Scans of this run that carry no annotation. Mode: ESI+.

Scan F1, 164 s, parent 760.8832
m/z (Th)   height
=====================
169.0974   328
213.0864   181
240.1339   559
241.0819   289
259.0934   192
332.1457   140
342.1291   999
343.1320   215
360.1396   403
408.2244   130
413.1672   694
414.1711   158
431.1749   259
444.2455   314
541.2983   225
545.7996   274
546.2989   182
612.3354   307

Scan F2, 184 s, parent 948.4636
m/z (Th)   height
=====================
88.0400    45
129.1020   47
133.0598   51
187.0730   100
227.0660   298
245.0773   258
258.1104   46
288.1193   210
301.1500   134
316.1138   999
317.1160   94
369.1424   48
387.1516   647
388.1534   116
486.2181   74
948.4573   218

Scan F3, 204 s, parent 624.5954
m/z (Th)   height
=====================
477.9888   48
540.0048   119
558.0148   42
622.0280   999
623.0311   185

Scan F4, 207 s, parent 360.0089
m/z (Th)   height
=====================
86.0951    579
99.0437    448
216.1227   505
251.0819   999
277.0923   551
337.1701   976

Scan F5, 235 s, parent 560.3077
m/z (Th)   height
=====================
86.0980    11
89.0603    12
129.1012   14
133.0863   48
144.0771   27
166.0909   23
177.1115   40
178.1194   11
181.0944   11
187.1104   10
188.1065   10
557.2997   45
557.7965   55
558.3080   10
560.3079   999

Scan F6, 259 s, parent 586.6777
m/z (Th)   height
=====================
80.0547    93
89.0604    570
102.0678   273
124.0799   504
131.0676   79
133.0849   999
144.0762   361
146.0936   170
166.0900   127
168.1087   73
177.1108   424
188.1030   92
221.1379   177
437.2386   74
525.2878   90
558.0151   125
584.6411   111
584.9847   194

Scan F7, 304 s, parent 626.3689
m/z (Th)   height
=====================
89.0597    49
102.0674   42
124.0813   42
133.0851   62
541.0089   110
559.0164   48
622.0259   43
623.0297   999
624.0324   298

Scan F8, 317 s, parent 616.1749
m/z (Th)   height
=====================
89.0596    18
124.0796   17
133.0845   23
393.9732   19
475.9929   18
477.9870   37
498.1498   18
540.0069   63
555.1650   24
557.1623   385
558.0131   32
558.1674   124
559.1700   30
614.1795   72
616.1760   999

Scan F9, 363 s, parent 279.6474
m/z (Th)   height
=====================
86.0956    100
104.1066   361
112.9910   246
118.9217   134
124.9995   197
131.0005   224
136.9318   322
139.0315   194
154.9421   274
162.9478   164
172.9511   225
180.9559   282
184.0729   999
190.9635   178
198.9671   317
210.9675   196
216.9789   224
228.9782   161

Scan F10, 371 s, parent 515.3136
m/z (Th)   height
=====================
104.1071   619
105.1094   44
146.9808   161
184.0729   96
313.2750   228
314.2766   75
459.2480   999
460.2506   149
478.3315   144
479.3297   53
485.7779   43
515.3141   61

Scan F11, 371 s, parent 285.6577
m/z (Th)   height
=====================
104.1060   258
112.9896   165
118.9175   120
124.9983   224
131.0009   152
136.9316   350
139.0316   178
149.0118   287
162.9452   233
172.9513   263
180.9590   134
184.0738   999
185.0791   135
190.9618   233
198.9672   244
210.9673   165
216.9801   301
228.9786   158

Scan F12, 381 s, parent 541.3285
m/z (Th)   height
=====================
86.0944    45
104.1075   455
146.9827   168
184.0716   50
339.2894   216
475.2103   50
485.2636   999
486.2762   127
504.2704   47
504.3540   43
541.3270   60

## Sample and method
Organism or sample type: Homo sapiens
Mass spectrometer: impact
Study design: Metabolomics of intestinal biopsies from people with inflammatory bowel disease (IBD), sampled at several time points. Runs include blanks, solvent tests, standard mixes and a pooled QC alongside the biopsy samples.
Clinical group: inflammatory bowel disease
Material: intestinal biopsy
Keywords: IBD, Biopsy, GNPS, metabolomics
Repository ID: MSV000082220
